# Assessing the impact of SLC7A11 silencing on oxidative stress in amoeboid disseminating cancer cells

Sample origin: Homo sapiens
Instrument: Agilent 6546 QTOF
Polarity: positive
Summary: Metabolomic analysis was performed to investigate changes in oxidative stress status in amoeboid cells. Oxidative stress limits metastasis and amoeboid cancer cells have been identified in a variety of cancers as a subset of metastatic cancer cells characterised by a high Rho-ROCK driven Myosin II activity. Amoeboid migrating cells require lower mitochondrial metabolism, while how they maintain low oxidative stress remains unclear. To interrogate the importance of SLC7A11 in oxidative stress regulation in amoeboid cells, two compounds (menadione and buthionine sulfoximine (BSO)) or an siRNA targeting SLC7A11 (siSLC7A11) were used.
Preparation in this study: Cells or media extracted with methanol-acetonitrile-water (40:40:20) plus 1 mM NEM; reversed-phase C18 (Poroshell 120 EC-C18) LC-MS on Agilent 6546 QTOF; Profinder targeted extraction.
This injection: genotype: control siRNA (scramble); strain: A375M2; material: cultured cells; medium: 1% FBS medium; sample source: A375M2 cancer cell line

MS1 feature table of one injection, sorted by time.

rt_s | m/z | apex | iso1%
262 | 107.073 | 5.6e3 | -
262 | 604.889 | 5.5e3 | -
263 | 110.071 | 1.0e4 | -
263 | 449.003 | 7.9e3 | -
263 | 116.089 | 6.9e3 | -
263 | 640.943 | 6.2e3 | -
264 | 464.979 | 2.4e4 | 14
264 | 273.038 | 1.6e4 | -
264 | 424.101 | 8.7e3 | -
264 | 492.977 | 8.4e3 | -
264 | 662.921 | 6.3e3 | -
264 | 502.926 | 6.0e3 | -
264 | 311.006 | 5.7e3 | -
264 | 684.903 | 5.5e3 | -
264 | 275.036 | 5.3e3 | -
265 | 195.112 | 2.5e4 | 11
265 | 138.066 | 1.8e4 | -
265 | 514.960 | 5.4e3 | -
266 | 217.013 | 1.2e4 | -
266 | 186.021 | 1.2e4 | -
266 | 129.138 | 8.0e3 | -
267 | 129.102 | 2.5e4 | 13
268 | 153.102 | 6.1e3 | -
268 | 241.117 | 5.9e3 | -
268 | 272.019 | 5.2e3 | -
269 | 101.071 | 8.4e3 | -
270 | 143.081 | 1.0e4 | -
271 | 365.941 | 1.1e4 | 15
271 | 174.013 | 7.2e3 | -
271 | 158.969 | 6.6e3 | -
272 | 167.996 | 1.4e4 | -
272 | 214.927 | 1.4e4 | -
272 | 245.050 | 1.3e4 | -
272 | 239.033 | 6.9e3 | -
272 | 280.091 | 6.2e3 | -
272 | 127.063 | 5.9e3 | -
273 | 152.032 | 1.6e4 | -
273 | 381.907 | 9.7e3 | -
273 | 214.001 | 6.5e3 | -
273 | 387.923 | 6.5e3 | -
274 | 140.001 | 1.1e4 | -
274 | 121.991 | 9.4e3 | -
274 | 327.981 | 6.9e3 | -
274 | 519.923 | 6.5e3 | -
275 | 414.997 | 1.3e4 | -
275 | 143.117 | 9.4e3 | -
275 | 239.042 | 6.3e3 | -
276 | 126.062 | 1.0e4 | -
277 | 436.977 | 7.0e3 | -
278 | 252.865 | 8.4e3 | -
278 | 112.112 | 5.8e3 | -
280 | 764.784 | 5.3e3 | -
284 | 136.931 | 1.0e4 | -
285 | 654.770 | 6.1e3 | -
287 | 376.906 | 5.1e3 | -
288 | 109.942 | 5.6e3 | -
290 | 200.929 | 1.2e4 | -
290 | 218.889 | 1.1e4 | -
290 | 356.893 | 5.1e3 | -
291 | 434.844 | 1.9e4 | -
291 | 626.771 | 8.0e3 | -
294 | 180.930 | 2.1e4 | -
294 | 456.826 | 1.2e4 | -
294 | 230.890 | 1.1e4 | -
295 | 959.962 | 1.1e4 | -
297 | 414.840 | 1.1e4 | -
297 | 264.898 | 7.2e3 | -
297 | 642.738 | 5.2e3 | -
299 | 394.852 | 7.4e3 | -
299 | 444.800 | 6.5e3 | -
301 | 632.788 | 8.4e3 | -
301 | 199.941 | 6.1e3 | -
302 | 236.910 | 5.9e3 | -
304 | 396.897 | 8.9e3 | -
306 | 212.879 | 6.8e3 | -
307 | 140.950 | 1.4e4 | -
307 | 372.870 | 1.1e4 | -
308 | 158.968 | 9.0e3 | -
308 | 406.853 | 6.3e3 | -
309 | 654.769 | 5.1e3 | -
310 | 648.754 | 6.5e3 | -
312 | 376.893 | 1.6e4 | -
312 | 632.791 | 7.1e3 | -
314 | 123.055 | 1.1e4 | -
314 | 112.050 | 8.4e3 | -
315 | 136.061 | 1.5e4 | -
315 | 300.177 | 6.8e3 | 25
315 | 233.891 | 5.6e3 | -
316 | 253.079 | 1.5e4 | -
316 | 943.989 | 6.8e3 | -
316 | 212.053 | 6.4e3 | -
317 | 117.931 | 1.3e4 | -
317 | 342.896 | 1.2e4 | -
317 | 231.097 | 1.0e4 | -
317 | 348.912 | 7.6e3 | -
317 | 348.069 | 7.3e3 | -
318 | 304.949 | 1.6e4 | -
318 | 326.930 | 1.0e4 | -
318 | 288.971 | 6.8e3 | 33
318 | 128.985 | 5.1e3 | -
